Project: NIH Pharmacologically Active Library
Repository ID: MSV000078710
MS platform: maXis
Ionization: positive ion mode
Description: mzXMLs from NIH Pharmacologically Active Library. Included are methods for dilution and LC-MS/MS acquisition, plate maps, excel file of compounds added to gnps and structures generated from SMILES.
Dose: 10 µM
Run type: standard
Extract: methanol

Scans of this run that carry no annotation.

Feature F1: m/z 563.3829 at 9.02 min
122.100:12 163.163:10 184.895:16 186.066:9 233.140:7 279.267:10 356.717:7 372.245:8 378.794:10 439.097:2 461.244:10 465.691:6 473.320:12 505.376:9 537.878:9 548.398:7 556.758:4 558.408:4 561.007:9 561.317:11 561.358:7 561.395:31 563.377:100

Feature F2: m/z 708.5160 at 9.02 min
129.988:29 222.139:25 241.848:29 307.104:28 363.166:26 377.196:25 383.139:46 394.913:31 439.210:76 466.774:27 495.267:100 551.312:47 551.335:44 552.337:27 607.388:85 628.381:26 647.423:46 663.444:40 664.442:46 671.458:48 677.464:33 684.054:35 687.470:39 688.477:33 705.473:25 706.117:26 706.511:29 706.879:29

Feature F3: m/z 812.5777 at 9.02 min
44.980:6 64.992:7 66.930:7 81.916:6 94.970:7 135.105:7 144.960:7 145.087:6 147.093:25 148.113:41 149.116:7 150.128:100 150.162:9 151.088:8 151.127:17 152.132:7 154.095:8 156.162:8 268.168:7 336.930:7 464.296:7 651.280:10 668.293:7 685.434:7 686.423:7 687.443:7 734.485:9 781.533:7

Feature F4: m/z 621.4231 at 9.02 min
117.089:18 263.204:17 273.171:14 311.305:16 313.190:33 314.177:15 315.193:16 329.175:13 340.123:17 357.270:12 358.373:13 360.070:13 407.197:19 418.239:15 488.315:13 516.873:14 545.382:11 551.399:13 553.293:12 553.359:17 553.391:13 580.309:16 590.794:11 607.665:11 615.674:15 619.388:29 619.405:14 621.415:100

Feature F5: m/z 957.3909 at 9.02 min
47.985:16 95.032:22 155.115:16 158.966:61 184.892:29 226.952:100 260.987:18 291.281:18 292.222:16 293.087:17 294.158:16 294.201:36 295.150:24 297.082:16 297.231:17 298.090:19 298.220:22 298.255:27 299.179:17 299.221:17 438.092:18 545.968:16 626.407:21 685.432:78 686.446:46 687.434:16 705.504:17 953.951:17

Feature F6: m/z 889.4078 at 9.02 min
47.044:24 125.987:25 146.975:20 158.965:79 185.111:23 195.842:24 216.187:22 223.126:31 225.140:100 226.156:52 226.947:77 227.154:47 227.955:38 228.174:75 229.101:22 229.143:42 229.173:28 229.258:26 230.250:22 231.015:34 348.666:23 401.076:21 440.207:28 495.258:20 608.382:21 685.434:61 858.557:24 885.965:22

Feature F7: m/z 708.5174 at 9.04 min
117.089:20 147.113:23 173.077:17 296.710:23 318.890:22 383.129:42 438.130:17 439.208:23 440.197:27 481.256:16 495.270:100 496.264:25 551.329:54 551.530:23 552.333:16 553.322:31 584.183:18 607.386:44 607.436:19 608.034:18 608.385:32 662.451:17 664.463:33 669.460:17 687.482:46 687.598:19 688.466:25 689.457:17

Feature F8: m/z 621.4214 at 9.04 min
216.928:15 238.182:10 259.113:9 296.326:5 299.135:8 313.190:25 340.351:11 358.354:12 379.852:10 547.634:5 549.331:7 553.377:20 554.379:12 555.407:6 578.326:8 590.431:6 603.253:8 614.016:5 618.151:6 618.403:8 618.458:7 618.532:4 619.399:21 619.587:7 621.415:100

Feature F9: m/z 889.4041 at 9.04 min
124.833:15 150.805:15 158.962:100 175.146:17 185.117:15 191.175:15 212.087:17 222.131:15 224.095:15 224.154:37 224.202:15 225.140:36 226.173:17 227.151:49 227.221:18 228.176:52 229.140:17 229.177:17 230.153:18 231.160:18 671.907:15 685.423:28 685.481:15 709.349:21 759.156:26 873.616:18 885.912:15 887.234:23

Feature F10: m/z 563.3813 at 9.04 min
75.040:11 90.980:17 121.103:11 155.073:10 171.134:11 215.097:12 226.949:9 287.121:15 321.186:3 331.208:10 378.225:12 387.219:9 441.682:8 490.332:5 491.328:8 493.302:8 512.245:9 515.321:10 519.306:4 521.999:3 557.463:5 560.366:7 561.334:14 561.402:20 561.578:4 563.374:100

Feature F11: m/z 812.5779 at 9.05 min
47.044:8 108.945:7 135.105:9 136.113:8 147.091:36 147.115:8 148.114:34 149.108:13 150.055:7 150.127:100 150.165:9 151.128:22 152.143:7 158.965:8 468.358:7 496.095:7 552.325:12 594.743:7 607.391:8 650.398:8 685.426:12 685.440:13 686.428:10 754.808:8 796.589:9 809.508:8 809.556:14 810.504:14

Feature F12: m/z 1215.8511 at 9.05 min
103.066:5 104.972:5 137.902:5 226.950:6 238.142:5 241.990:5 247.091:6 263.196:14 301.191:8 313.182:70 314.186:12 315.172:5 352.895:6 366.755:5 442.147:6 489.834:6 540.753:5 549.606:5 551.460:6 552.779:6 553.392:100 553.464:5 554.268:6 554.393:41 554.682:5 555.392:14 555.463:6 685.433:6

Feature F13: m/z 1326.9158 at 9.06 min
329.190:5 383.142:5 404.671:4 439.200:10 440.199:7 441.213:6 471.923:4 483.511:4 495.267:71 496.269:23 551.329:71 552.330:25 553.333:12 579.759:4 607.388:81 607.509:5 608.392:51 609.392:19 637.490:4 661.342:4 663.453:100 664.451:31 665.463:13

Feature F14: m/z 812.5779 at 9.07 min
93.058:6 94.113:6 115.117:8 115.151:6 117.087:6 128.845:7 132.080:6 135.006:6 135.103:7 145.915:7 146.091:6 147.092:11 148.112:20 149.112:25 150.097:6 150.127:100 151.125:24 152.130:12 154.095:7 155.127:6 548.673:6 659.092:6 685.430:9 730.817:6 768.378:6 770.412:6 809.501:7 809.975:7

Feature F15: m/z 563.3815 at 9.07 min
129.080:7 226.949:9 265.865:9 291.179:11 310.771:6 322.240:7 344.236:10 360.350:8 389.247:9 418.256:8 431.238:6 446.476:12 453.425:11 475.319:11 481.260:7 490.371:9 495.280:7 504.286:7 507.253:5 549.704:9 556.712:7 560.370:9 560.432:7 561.347:14 561.369:7 561.382:15 561.677:13 563.375:100

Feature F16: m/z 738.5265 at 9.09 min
167.079:39 177.117:33 226.952:45 265.966:36 383.140:71 389.250:33 395.230:40 404.219:48 415.740:45 424.261:36 439.201:47 440.195:41 476.300:61 495.265:98 505.323:37 524.348:41 551.324:100 608.411:41 609.816:38 652.140:36 684.158:38 685.437:59 712.463:67 735.122:52 735.434:55 735.492:98 735.556:42 736.490:83

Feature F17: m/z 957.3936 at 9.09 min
156.954:23 158.964:67 160.974:25 182.895:18 184.890:31 226.952:100 227.279:18 238.062:17 252.878:18 293.213:16 294.947:18 295.152:20 295.162:17 296.136:29 296.176:17 297.070:21 298.183:19 298.247:18 299.208:26 299.234:38 300.179:20 300.212:20 522.863:22 611.907:16 685.439:34 685.445:44 686.432:39 955.304:17

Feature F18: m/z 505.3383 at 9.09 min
127.042:18 145.094:20 223.741:8 252.878:12 327.315:10 350.173:15 359.085:16 419.197:19 434.024:20 462.305:12 466.302:12 502.391:18 503.312:30 503.374:18 505.332:100

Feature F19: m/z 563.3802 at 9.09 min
107.071:18 134.091:22 152.014:17 158.973:7 171.108:11 212.992:22 225.118:21 226.950:18 282.904:8 385.185:8 389.274:23 432.835:10 435.298:13 459.856:18 495.329:10 516.344:10 518.471:14 520.268:11 533.309:11 555.003:16 560.389:21 561.337:13 561.376:40 561.409:11 561.498:22 563.378:100

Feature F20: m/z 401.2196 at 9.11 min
100.978:56 130.084:54 142.992:47 147.117:61 163.110:62 191.143:54 191.169:47 192.151:54 194.025:48 197.034:47 218.032:57 230.053:60 232.041:51 254.101:49 260.075:54 262.054:96 278.074:52 279.094:54 280.073:71 291.075:54 317.122:59 343.202:48 344.665:68 345.181:48 349.205:53 352.677:52 354.177:100 355.005:53

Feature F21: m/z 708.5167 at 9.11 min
227.201:8 278.220:9 311.294:10 327.077:14 335.153:10 345.163:8 383.138:21 403.167:9 439.208:49 440.203:15 441.219:10 495.265:100 496.266:28 497.277:15 535.296:14 551.325:28 552.322:21 607.393:30 608.392:14 620.548:9 647.418:18 663.448:26 664.432:18 687.445:14 687.515:10 688.462:10 704.349:11 705.486:17

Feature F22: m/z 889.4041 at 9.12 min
90.980:15 131.132:17 158.964:68 159.961:19 169.159:17 173.119:16 203.912:18 223.118:18 225.138:69 225.191:15 226.219:19 226.907:19 226.952:100 227.095:22 227.122:17 227.150:73 228.131:18 228.176:77 228.269:22 229.112:25 229.180:21 230.161:15 232.172:19 568.371:15 685.432:47 686.437:26 885.610:15 887.633:21

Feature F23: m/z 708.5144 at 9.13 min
117.976:14 122.833:9 147.126:11 231.042:10 246.225:13 285.925:11 328.082:11 383.135:25 384.162:17 387.764:9 439.203:100 440.203:16 494.956:11 495.265:93 495.949:12 496.270:45 551.329:63 552.327:20 583.896:11 599.714:12 607.385:55 607.474:10 608.391:31 647.416:15 648.432:15 663.459:22 664.465:10 687.464:20

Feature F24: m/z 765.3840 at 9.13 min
108.079:100 197.973:33 201.783:33 269.251:34 314.212:36 327.077:36 403.287:33 415.931:33 431.287:41 439.172:39 439.203:50 472.294:36 476.143:34 492.281:33 495.269:60 531.105:37 551.316:35 571.055:38 621.386:36 632.429:34 665.286:34 667.318:37 685.442:87 710.450:40 725.382:78 726.386:37 727.356:44 728.364:40

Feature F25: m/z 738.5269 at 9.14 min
116.079:56 117.087:68 204.071:57 233.171:81 307.091:54 344.760:63 388.230:60 411.720:65 440.203:65 478.152:56 495.270:85 551.322:82 552.825:54 556.193:60 607.390:82 608.382:69 648.390:56 662.432:56 685.436:79 686.471:100 689.943:94 693.353:88 693.905:66 699.285:63 735.429:62 736.374:66 736.417:63 736.887:57

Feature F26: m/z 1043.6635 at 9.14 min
192.862:14 210.807:14 242.926:20 361.212:14 383.323:15 388.830:13 535.301:13 550.441:13 591.354:17 609.253:15 647.421:39 648.431:17 662.449:16 685.420:16 686.441:22 691.409:100 691.911:68 692.418:79 692.905:48 693.932:24 694.428:16 699.427:13 704.339:17 705.356:23 706.348:18 720.929:14 722.370:13 968.872:15

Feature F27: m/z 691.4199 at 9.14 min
158.965:5 169.110:7 175.953:5 251.046:5 281.006:6 307.110:6 320.345:5 348.803:8 384.156:5 439.197:16 439.264:6 496.265:6 540.364:8 551.319:9 551.332:8 552.329:6 554.197:6 607.371:10 621.361:5 621.420:5 649.540:8 668.099:7 676.620:5 686.455:5 687.438:45 687.713:6 688.441:100 689.441:26

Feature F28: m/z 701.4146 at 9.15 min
161.078:23 161.976:24 208.137:28 226.956:32 226.974:40 340.318:41 344.228:37 348.347:45 369.892:48 374.233:50 432.839:35 438.280:40 439.201:40 440.867:52 442.034:31 486.825:25 495.262:62 497.959:24 554.394:22 561.304:23 638.691:37 648.669:35 657.427:29 661.520:26 663.416:33 692.990:36 699.489:43 701.411:100

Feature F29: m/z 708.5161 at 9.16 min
148.128:9 178.120:10 224.924:10 226.949:9 307.105:19 327.081:12 383.139:41 384.393:11 426.810:10 439.202:88 441.222:10 495.264:100 496.270:23 551.328:58 552.214:10 552.335:27 553.326:18 607.392:69 608.395:31 634.418:12 648.451:9 663.453:21 665.335:16 669.443:9 670.448:9 688.466:13 704.344:12 706.335:11

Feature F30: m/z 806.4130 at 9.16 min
121.042:21 141.142:32 143.096:21 148.114:54 399.833:21 424.105:20 475.310:23 496.845:21 552.186:28 592.220:45 593.222:34 600.431:23 608.265:83 609.258:23 649.282:63 650.281:35 664.312:100 665.319:59 666.325:58 667.300:54 668.326:26 696.326:27 719.372:32 737.488:24 763.357:21 765.374:48 766.384:30 767.378:29

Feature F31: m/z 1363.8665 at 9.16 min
226.948:11 304.985:6 306.896:5 352.710:6 392.757:5 432.822:5 442.884:11 447.810:6 489.873:5 498.830:5 550.899:5 563.726:6 596.215:6 607.380:5 618.829:5 624.849:6 663.414:7 663.453:6 665.458:7 685.523:7 688.449:5 701.408:100 702.413:30 702.480:10 703.414:20 704.415:23 708.489:5 817.645:5

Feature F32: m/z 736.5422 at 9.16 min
147.113:29 173.132:28 261.088:32 356.901:28 367.103:30 383.150:32 409.087:34 418.215:30 439.181:44 439.225:36 461.120:32 495.378:27 496.275:33 535.308:27 561.036:29 591.331:32 591.368:32 592.202:39 647.414:100 648.421:64 662.424:32 663.455:31 665.355:29 693.458:32 704.364:28 721.369:28 722.370:28 724.454:28

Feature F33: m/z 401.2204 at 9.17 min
129.065:18 147.117:63 191.144:100 192.014:21 192.148:31 208.037:38 209.050:23 218.039:41 222.023:19 262.047:46 263.052:19 264.040:40 265.057:24 266.024:43 271.104:18 273.064:23 275.066:22 278.080:40 291.074:19 303.968:29 324.658:26 329.042:23 344.663:19 352.678:19 353.178:19 353.681:41 354.192:18 367.088:24

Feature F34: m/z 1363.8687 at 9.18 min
158.961:5 372.104:5 402.976:6 425.894:4 444.889:5 495.265:5 506.747:4 519.057:5 547.513:6 551.313:7 590.181:6 590.282:5 601.149:6 607.388:5 623.721:5 635.431:6 663.426:7 686.458:5 699.134:6 700.155:6 701.411:100 701.518:5 701.753:6 702.416:52 703.028:5 703.411:19 704.409:10 774.717:5

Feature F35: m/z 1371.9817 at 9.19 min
107.971:12 189.043:15 226.947:13 344.007:14 359.044:12 383.149:17 426.778:12 440.188:14 495.262:31 496.266:13 497.267:17 551.317:36 551.340:34 552.326:23 592.005:15 607.389:62 608.397:28 662.576:15 663.345:12 663.451:100 664.452:73 683.732:13 684.955:14 708.509:41 709.501:19 891.919:13 969.512:14 977.815:13

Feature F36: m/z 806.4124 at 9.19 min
52.071:17 147.091:18 295.344:22 305.924:18 476.174:22 552.017:19 552.190:25 570.200:18 587.278:18 592.234:29 593.223:23 594.278:20 610.261:26 611.256:18 648.066:23 648.285:26 649.315:21 650.280:41 651.247:25 651.291:29 664.309:53 664.320:100 664.397:18 665.314:36 666.312:34 719.340:18 766.395:46 767.370:23

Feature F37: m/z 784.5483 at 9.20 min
94.053:6 100.116:5 106.069:6 107.075:5 117.102:6 118.119:4 120.100:5 121.086:6 122.098:100 123.098:25 124.088:15 276.027:6 292.059:5 313.179:5 359.772:5 410.078:5 439.196:6 439.202:7 495.259:7 552.310:5 607.399:6 608.391:9 642.339:6 663.465:9 685.425:18 687.445:6 692.837:5 781.077:5

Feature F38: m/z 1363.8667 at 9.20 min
158.968:6 226.949:4 472.965:6 495.248:5 550.007:5 551.315:6 566.702:4 607.384:9 619.007:5 645.014:5 656.167:4 666.449:5 685.433:8 687.478:5 701.409:100 701.735:5 702.413:31 702.848:4 703.411:11 703.782:5 704.406:5 717.140:4 1130.253:4 1155.667:4

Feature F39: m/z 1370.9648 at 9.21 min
158.963:22 238.105:16 251.172:20 308.900:16 353.963:18 417.015:18 495.269:40 536.979:16 543.664:19 551.328:80 607.393:64 607.641:17 608.388:38 609.390:24 663.455:100 664.461:74 664.515:21 664.816:20 665.473:22 685.437:40 686.441:29 702.398:27 703.409:27 704.395:47 708.503:39 709.504:43 710.551:18 890.604:20

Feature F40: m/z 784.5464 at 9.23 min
50.945:8 51.967:9 88.118:11 89.981:8 107.074:21 118.102:8 119.066:10 122.097:100 123.096:27 124.087:26 125.085:10 203.012:9 234.199:8 259.126:8 265.054:10 439.239:8 452.273:9 495.258:14 551.296:9 552.344:8 554.703:8 573.030:8 602.710:9 607.387:12 685.427:21 686.431:8 747.379:8 781.544:8

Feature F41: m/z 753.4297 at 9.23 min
94.066:18 126.135:14 231.215:16 237.123:13 247.104:15 255.146:16 303.253:17 363.830:17 439.326:19 486.206:14 492.847:18 525.784:18 608.382:16 622.667:13 647.398:14 665.494:15 685.434:100 686.443:71 688.459:15 689.243:15 691.423:22 692.893:15 693.917:17 705.340:14 709.373:26 710.370:37 711.376:26 723.507:15

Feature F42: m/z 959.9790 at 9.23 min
131.085:27 154.112:38 245.093:28 294.172:25 294.680:24 295.190:24 297.069:100 297.235:37 298.265:29 299.101:28 299.166:23 299.208:33 299.239:25 300.179:22 300.213:29 301.146:22 301.788:27 308.893:23 408.166:23 414.264:28 558.601:22 624.570:22 632.724:34 685.432:85 686.447:46 687.457:23 888.497:25 911.598:30

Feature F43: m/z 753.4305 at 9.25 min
94.067:92 251.188:24 334.170:21 334.716:15 341.828:17 381.744:18 417.881:17 450.789:17 478.147:15 495.266:25 579.916:18 593.220:17 608.377:16 650.276:15 653.330:17 673.879:18 683.736:18 684.376:15 685.437:100 685.505:21 686.433:29 687.447:17 691.408:17 693.364:22 709.377:18 710.359:33 711.355:29 711.958:19

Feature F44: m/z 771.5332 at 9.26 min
59.887:25 108.080:100 109.077:23 110.084:42 115.078:29 165.168:25 207.036:23 344.845:22 379.786:24 439.208:43 450.806:22 509.339:20 516.760:24 558.177:21 596.774:22 622.721:22 647.432:24 652.039:24 664.180:27 669.309:22 680.659:21 685.420:25 686.442:25 689.710:20 739.467:22 745.454:22 764.512:21 769.649:23

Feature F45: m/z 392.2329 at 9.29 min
97.102:28 102.926:54 117.074:40 119.092:36 121.029:28 133.097:29 139.882:35 144.060:28 147.117:100 222.115:30 230.965:37 251.012:44 263.159:30 265.123:30 269.032:33 270.035:34 275.868:32 287.032:50 293.057:36 295.104:31 305.045:75 307.074:28 311.094:28 311.842:37 321.186:31 325.087:29 370.857:29 373.237:33

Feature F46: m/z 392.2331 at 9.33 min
85.916:21 102.924:37 116.050:26 119.083:20 132.094:24 142.160:22 145.051:25 147.118:100 153.096:22 158.934:25 188.059:22 191.786:19 213.937:25 217.973:19 229.931:20 232.934:25 251.014:56 252.017:19 269.013:27 287.038:38 305.046:89 306.844:20 306.903:20 327.855:25 328.378:23 343.088:20 348.336:21 361.821:21

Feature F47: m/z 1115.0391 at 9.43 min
89.026:19 176.998:16 192.018:15 193.928:20 194.034:100 195.038:15 195.865:16 196.033:72 197.039:9 200.003:13 214.919:12 306.896:18 309.695:9 728.887:12 836.960:14 837.052:18 839.916:8 875.246:23 889.524:15 889.761:19 889.809:12 890.569:18 943.860:29 954.498:13 954.683:19 1002.974:13 1029.514:15 1100.047:17

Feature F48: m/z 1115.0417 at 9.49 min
113.021:14 146.132:13 147.898:14 148.970:14 167.020:19 168.915:12 174.012:9 176.009:16 176.032:10 192.017:14 193.089:16 194.035:100 194.238:6 195.044:19 196.034:80 203.004:14 367.342:14 472.917:11 704.669:8 757.681:13 783.504:17 838.509:7 891.370:18 922.029:7 941.592:12 943.981:9 963.052:8 1000.895:8

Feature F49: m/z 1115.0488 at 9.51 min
66.075:14 143.037:14 155.894:16 162.988:15 175.012:14 192.020:17 193.014:12 193.108:14 194.035:100 195.041:17 195.113:12 195.249:21 196.033:96 196.071:11 197.030:12 197.045:14 204.028:13 297.066:12 370.006:12 562.554:12 781.844:16 808.473:12 880.157:22 892.434:16 935.415:12 943.981:12 1002.979:13 1020.045:12

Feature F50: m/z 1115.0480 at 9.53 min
47.912:8 48.025:10 51.943:11 90.978:11 107.971:14 150.004:8 177.006:12 178.021:10 190.001:10 192.026:9 194.036:100 194.086:4 195.041:12 195.099:10 196.032:36 197.033:13 366.675:17 675.336:7 758.602:9 777.754:5 843.288:12 894.135:10 897.883:8 939.767:9 969.504:5 982.693:4

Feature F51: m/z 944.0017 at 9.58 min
210.998:53 314.166:36 331.892:46 457.239:36 473.549:42 560.319:41 601.211:34 618.373:47 638.892:36 651.672:34 688.151:45 689.347:32 689.760:35 713.812:57 715.547:39 738.595:100 753.179:39 753.507:34 760.253:57 778.526:37 779.609:46 780.159:36 787.090:50 814.841:47 879.490:36 922.005:33 943.992:29 944.003:33

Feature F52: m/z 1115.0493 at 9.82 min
87.994:10 119.092:11 146.997:8 166.023:12 168.835:9 169.838:11 174.008:10 176.027:6 178.032:12 194.035:100 194.827:6 195.030:10 195.097:11 196.035:31 196.066:16 197.112:10 221.979:10 303.145:8 328.126:13 569.929:13 776.723:11 824.278:11 857.258:10 911.971:7 916.069:7 922.955:8 944.007:8 1090.930:8

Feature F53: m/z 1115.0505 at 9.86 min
81.063:18 106.910:22 107.962:14 150.988:18 163.983:13 174.008:13 177.210:19 192.015:21 194.036:100 195.033:16 195.052:14 196.034:56 197.025:14 204.196:11 213.998:15 469.117:11 693.760:19 698.149:21 788.683:18 813.763:24 874.057:16 933.962:12 943.982:20

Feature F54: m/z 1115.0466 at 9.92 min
138.019:20 192.023:8 194.033:100 194.997:9 195.044:28 195.066:32 196.032:79 199.098:29 204.037:31 592.387:8 622.354:24 643.660:11 654.252:9 656.162:6 762.687:10 782.636:15 849.182:21 857.543:18 914.865:9 918.709:9 922.000:15 929.697:8 930.796:21 939.170:22 970.528:15 975.221:14 1075.896:12
